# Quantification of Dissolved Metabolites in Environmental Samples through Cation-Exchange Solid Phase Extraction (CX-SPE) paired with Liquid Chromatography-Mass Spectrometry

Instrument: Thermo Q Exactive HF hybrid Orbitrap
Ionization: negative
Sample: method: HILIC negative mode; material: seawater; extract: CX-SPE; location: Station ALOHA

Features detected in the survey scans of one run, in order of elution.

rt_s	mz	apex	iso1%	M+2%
530	225.089	6.9e4	-	-
530	94.962	5.2e4	-	-
530	147.019	5.1e4	-	-
531	305.050	1.2e5	-	-
531	173.083	1.1e5	-	-
531	89.013	7.1e4	-	-
531	78.973	6.3e4	-	-
531	228.089	6.0e4	-	-
531	260.052	5.8e4	-	-
531	158.072	5.1e4	-	-
532	111.019	1.3e5	-	-
532	173.035	5.0e4	-	-
532	164.082	5.0e4	-	-
533	243.992	9.8e4	-	-
533	227.136	6.1e4	-	-
533	348.870	5.0e4	-	-
534	166.957	9.3e4	-	-
535	113.060	6.1e4	-	-
535	221.046	5.7e4	-	-
536	349.075	2.2e5	-	-
536	298.963	1.6e5	-	-
536	105.018	1.3e5	-	-
536	222.964	1.1e5	-	-
536	199.961	9.7e4	-	-
536	255.067	9.4e4	-	-
536	217.108	9.3e4	-	-
536	127.029	8.8e4	-	-
536	327.031	8.4e4	-	-
536	349.013	5.9e4	-	-
537	311.953	2.1e5	-	-
537	61.116	1.5e5	-	-
537	138.983	8.3e4	-	-
537	122.955	7.2e4	-	-
537	84.019	5.1e4	-	-
538	159.968	4.2e5	-	-
538	138.985	2.3e5	-	-
538	389.930	1.5e5	-	-
541	182.994	1.7e5	-	-
541	61.017	1.1e5	-	-
541	297.154	5.5e4	-	-
542	61.027	8.2e4	-	-
543	227.138	6.8e4	-	-
543	313.932	6.1e4	-	-
544	78.966	2.1e5	-	-
544	96.008	9.2e4	-	-
544	61.001	1.3e5	-	-
544	127.076	1.1e5	-	-
544	125.899	7.9e4	-	-
544	269.046	7.5e4	-	-
545	122.035	2.0e5	-	-
545	90.009	1.3e5	-	-
545	102.019	6.2e4	-	-
546	212.016	7.0e4	-	-
547	116.928	2.7e5	-	-
547	190.991	6.8e4	-	-
547	61.009	5.2e4	-	-
548	378.146	5.1e4	-	-
549	176.997	2.9e5	-	-
549	132.029	2.1e5	-	-
549	174.954	1.8e5	-	-
549	155.946	1.4e5	-	-
549	312.012	8.4e4	-	-
550	122.967	1.9e5	-	-
551	186.078	4.4e5	-	-
551	189.078	4.1e5	-	-
551	108.019	3.9e5	-	-
551	124.051	3.8e5	-	-
551	202.073	3.7e5	-	-
551	146.072	3.7e5	-	-
551	172.062	3.6e5	-	-
551	198.078	3.5e5	-	-
551	160.062	3.5e5	-	-
551	144.056	3.5e5	-	-
551	179.057	3.4e5	-	-
551	95.024	3.4e5	-	-
551	149.046	3.0e5	-	-
551	177.078	2.9e5	-	-
551	172.991	2.9e5	-	-
551	119.024	2.8e5	-	-
551	201.078	2.8e5	-	-
551	108.056	2.7e5	-	-
551	185.083	2.7e5	-	-
551	216.089	2.7e5	-	-
551	138.067	2.5e5	-	-
551	158.072	2.5e5	-	-
551	187.062	2.4e5	-	-
551	161.046	2.3e5	-	-
551	225.089	2.3e5	-	-
551	93.008	2.3e5	-	-
551	134.072	2.3e5	-	-
551	184.062	2.3e5	-	-
551	174.067	2.2e5	-	-
551	133.040	2.2e5	-	-
551	190.073	2.2e5	-	-
551	160.051	2.2e5	-	-
551	72.992	2.1e5	-	-
551	183.067	2.1e5	-	-
551	135.056	2.1e5	-	-
551	191.094	2.0e5	-	-
551	97.040	2.0e5	-	-
551	96.056	1.8e5	-	-
551	137.035	1.8e5	-	-
551	174.078	1.7e5	-	-
551	110.071	1.7e5	-	-
551	161.083	1.7e5	-	-
551	146.035	1.7e5	-	-
551	80.916	1.6e5	-	-
551	93.972	1.6e5	-	-
551	255.100	1.5e5	-	-
551	127.050	1.5e5	-	-
551	228.089	1.5e5	-	-
551	241.085	1.4e5	-	-
551	99.055	1.4e5	-	-
551	210.079	1.4e5	-	-
551	346.872	1.4e5	-	-
551	164.046	1.4e5	-	-
551	152.046	1.3e5	-	-
551	230.013	1.3e5	-	-
551	156.056	1.3e5	-	-
551	136.991	1.3e5	-	-
551	89.013	1.3e5	-	-
551	239.106	1.3e5	-	-
551	146.965	1.3e5	-	-
551	164.082	1.2e5	-	-
551	169.052	1.1e5	-	-
551	224.094	1.1e5	-	-
551	242.105	1.1e5	-	-
551	215.093	1.1e5	-	-
551	178.073	1.1e5	-	-
551	188.057	1.1e5	-	-
551	165.077	1.1e5	-	-
551	182.046	1.1e5	-	-
551	94.004	1.1e5	-	-
551	139.051	1.1e5	-	-
551	188.094	1.1e5	-	-
551	154.061	1.1e5	-	-
551	226.109	1.0e5	-	-
551	162.078	1.0e5	-	-
551	176.082	1.0e5	-	-
551	95.060	9.9e4	-	-
551	205.073	9.6e4	-	-
551	200.057	9.3e4	-	-
551	126.904	9.2e4	-	-
551	199.062	8.7e4	-	-
551	191.057	8.6e4	-	-
551	348.870	8.5e4	-	-
551	137.046	8.3e4	-	-
551	123.019	8.3e4	-	-
551	150.030	7.5e4	-	-
551	117.045	7.4e4	-	-
551	93.018	6.5e4	-	-
551	168.030	6.3e4	-	-
551	100.003	6.0e4	-	-
551	115.050	5.8e4	-	-
551	234.042	5.5e4	-	-
551	215.068	5.5e4	-	-
551	115.029	5.4e4	-	-
552	88.987	6.7e4	-	-
553	196.991	7.3e4	-	-
553	212.018	6.3e4	-	-
554	135.029	8.0e4	-	-
555	268.902	8.7e4	-	-
555	364.890	7.5e4	-	-
556	188.101	7.1e4	-	-
557	167.053	9.5e4	-	-
557	61.027	7.4e4	-	-
557	157.025	5.7e4	-	-
558	224.013	2.7e5	-	-
558	230.105	9.8e4	-	-
558	141.961	7.1e4	-	-
558	229.084	5.9e4	-	-
558	149.083	5.7e4	-	-
559	197.808	2.1e5	-	-
559	195.811	1.5e5	-	-
559	114.055	1.2e5	-	-
559	93.044	1.1e5	-	-
560	199.805	9.7e4	-	-
560	121.099	1.2e5	-	-
560	259.937	6.6e4	-	-
560	142.014	5.5e4	-	-
561	167.836	3.8e5	-	-
561	140.071	2.7e5	11	-
561	61.002	2.5e5	-	-
561	243.993	2.3e5	-	-
561	257.940	2.0e5	-	-
561	135.894	9.3e4	-	-
562	169.834	4.3e5	-	-
562	209.934	3.5e5	15	-
562	177.981	3.3e5	-	-
562	121.029	2.5e5	-	-
562	171.831	2.3e5	-	-
562	212.928	1.3e5	-	-
562	226.010	8.6e4	-	-
562	336.899	8.5e4	-	-
562	306.014	7.5e4	-	-
562	173.828	6.3e4	-	-
562	329.125	6.0e4	-	-
563	241.010	3.6e5	13	-
563	136.891	2.6e5	-	-
563	223.029	1.4e5	-	-
563	197.020	1.3e5	-	-
563	128.998	1.2e5	-	-
563	76.958	9.7e4	-	-
563	215.056	9.3e4	-	-
563	417.181	9.1e4	-	-
563	243.088	6.0e4	-	-
563	149.986	5.1e4	-	-
564	134.864	2.9e5	-	-
564	70.945	1.9e5	-	-
564	132.029	1.8e5	-	-
564	72.942	1.6e5	-	-
564	139.014	7.6e4	-	-
564	310.130	5.4e4	-	-
565	130.956	1.4e5	-	-
565	193.050	1.2e5	-	-
565	221.046	9.5e4	-	-
565	330.920	9.3e4	-	-
565	227.023	5.1e4	-	-
566	225.026	1.5e5	-	-
566	271.062	1.5e5	-	-
566	136.862	1.3e5	-	-
566	312.909	1.2e5	25	35
566	304.016	1.2e5	-	-
566	130.995	8.6e4	-	-
566	152.883	5.3e4	-	-
567	140.071	3.6e5	-	-
567	74.961	2.3e5	-	-
567	110.975	1.8e5	-	-
567	211.931	1.4e5	-	-
567	249.058	8.7e4	-	-
567	286.036	6.9e4	-	-
567	149.060	6.7e4	-	-
567	229.072	5.9e4	-	-
568	90.009	2.3e5	-	-
568	116.024	1.3e5	-	-
568	302.997	5.5e4	-	-
568	155.035	5.1e4	-	-
568	115.029	4.9e4	-	-
569	288.910	4.0e5	-	-
569	92.024	3.6e5	-	-
569	122.035	3.3e5	-	-
569	287.912	1.5e5	-	-
569	112.998	9.5e4	-	-
569	69.008	8.0e4	-	-
570	110.035	2.3e5	-	-
570	61.115	1.6e5	-	-
570	364.890	8.2e4	-	-
570	243.172	7.4e4	-	-
571	184.007	7.6e4	-	-
572	143.034	2.2e5	-	-
572	78.966	1.7e5	-	-
573	243.008	1.0e5	-	-
573	99.044	7.6e4	-	-
574	101.060	1.9e5	-	-
574	61.002	1.9e5	-	-
574	61.036	7.6e4	-	-
574	241.977	7.4e4	-	-
574	180.038	7.1e4	-	-
574	233.155	5.1e4	-	-
575	194.971	3.6e5	-	-
575	136.051	2.5e5	-	-
575	114.935	1.9e5	-	-
576	135.044	2.8e5	-	-
577	250.037	1.8e5	-	-
578	141.001	1.5e5	-	-
578	148.966	9.7e4	-	-
578	61.027	7.2e4	-	-
579	381.204	5.8e4	-	-
579	146.054	5.5e4	-	-
579	255.100	4.9e4	-	-
580	212.132	7.1e4	-	-
581	107.037	5.8e4	-	-
582	77.969	2.3e5	-	-
582	76.003	6.5e4	-	-
583	377.143	2.2e5	17	-
583	66.009	2.1e5	-	-
583	355.099	1.0e5	-	-
583	76.987	1.0e5	-	-
583	215.997	8.9e4	-	-
583	271.004	7.3e4	-	-
585	182.993	1.2e5	-	-
586	61.002	2.1e5	-	-
586	167.053	1.4e5	-	-
587	337.907	1.5e5	-	-
587	125.899	8.4e4	-	-
588	118.014	3.6e5	-	-
588	96.984	2.2e5	-	-
588	78.966	2.1e5	-	-
589	135.029	1.0e5	-	-
589	193.050	8.3e4	-	-
589	216.992	6.7e4	-	-
589	166.022	6.5e4	-	-
591	270.996	3.0e5	10	-
592	114.935	1.7e5	-	-
592	121.954	1.1e5	-	-
592	167.053	8.9e4	-	-
592	195.016	6.3e4	-	-
593	138.981	3.4e5	-	-
593	212.132	6.7e4	-	-
593	144.030	5.4e4	-	-
594	65.997	1.9e5	-	-
594	76.003	8.2e4	-	-
594	205.073	6.3e4	-	-
594	108.044	5.8e4	-	-
594	164.035	5.6e4	-	-
594	61.027	5.4e4	-	-
594	94.040	4.9e4	-	-
595	87.019	2.4e5	-	-
596	207.030	1.3e5	-	-
596	61.003	1.1e5	-	-
596	184.001	6.2e4	-	-
597	142.040	5.8e4	-	-
599	167.053	1.3e5	-	-
600	196.065	8.7e4	-	-
601	272.019	1.6e5	-	-
602	123.901	2.3e5	-	-
602	210.008	1.1e5	-	-
602	313.932	7.5e4	-	-
603	158.072	4.9e4	-	-
604	340.944	9.8e4	-	-
606	114.935	1.6e5	-	-
607	441.101	5.4e4	-	-
608	173.082	2.8e5	-	-
608	229.029	9.3e4	-	-
608	184.991	7.6e4	-	-
609	118.050	2.2e5	-	-
609	177.495	9.3e4	-	-
610	251.995	8.8e4	-	-
610	157.086	5.7e4	-	-
611	114.935	1.6e5	-	-
611	227.132	5.6e4	-	-
612	166.014	2.8e5	-	-
612	167.053	9.3e4	-	-
612	212.020	8.9e4	-	-
612	210.497	8.6e4	-	-
612	177.991	4.9e4	-	-
613	163.040	1.0e5	-	-
614	207.030	2.1e5	-	-
615	114.935	1.3e5	-	-
615	153.981	1.1e5	-	-
616	191.035	1.2e5	-	-
617	147.044	1.2e5	-	-
617	127.025	6.7e4	-	-
618	209.046	5.0e4	-	-
619	167.053	8.9e4	-	-
619	227.130	5.7e4	-	-
620	130.027	7.4e4	-	-
620	205.997	6.5e4	-	-
620	257.013	6.0e4	-	-
621	179.997	1.8e5	-	-
622	141.000	1.2e5	-	-
623	82.029	4.2e5	-	-
623	122.035	3.5e5	-	-
623	124.051	3.1e5	-	-
623	66.009	2.5e5	-	-
623	110.035	2.4e5	-	-
623	138.067	2.1e5	-	-
623	108.019	2.0e5	-	-
623	146.072	2.0e5	-	-
623	172.062	1.9e5	-	-
623	202.073	1.7e5	-	-
623	149.046	1.6e5	-	-
623	65.997	1.6e5	-	-
623	116.024	1.6e5	-	-
623	119.024	1.4e5	-	-
623	114.019	1.3e5	-	-
623	89.013	1.3e5	-	-
623	134.071	1.3e5	-	-
623	135.067	1.3e5	-	-
623	216.089	1.2e5	-	-
623	133.059	1.2e5	-	-
623	108.056	1.2e5	-	-
623	203.093	1.2e5	-	-
623	111.019	1.2e5	-	-
623	200.094	1.1e5	-	-
623	138.030	1.1e5	-	-
623	307.065	1.1e5	-	-
623	119.061	1.0e5	-	-
623	152.046	9.9e4	-	-
623	164.082	9.4e4	-	-
623	84.019	8.1e4	-	-
623	61.027	7.9e4	-	-
623	205.073	7.7e4	-	-
623	151.062	7.3e4	-	-
623	99.055	7.3e4	-	-
623	176.083	7.1e4	-	-
623	115.029	6.4e4	-	-
623	339.121	6.4e4	-	-
623	180.953	5.9e4	-	-
623	76.003	5.7e4	-	-
623	211.074	5.2e4	-	-
623	176.057	5.1e4	-	-
623	125.071	5.0e4	-	-
625	114.935	1.5e5	-	-
625	97.971	1.5e5	-	-
625	202.499	9.5e4	-	-
625	135.968	7.1e4	-	-
625	269.942	6.9e4	-	-
628	245.013	6.7e4	-	-
628	219.027	6.2e4	-	-
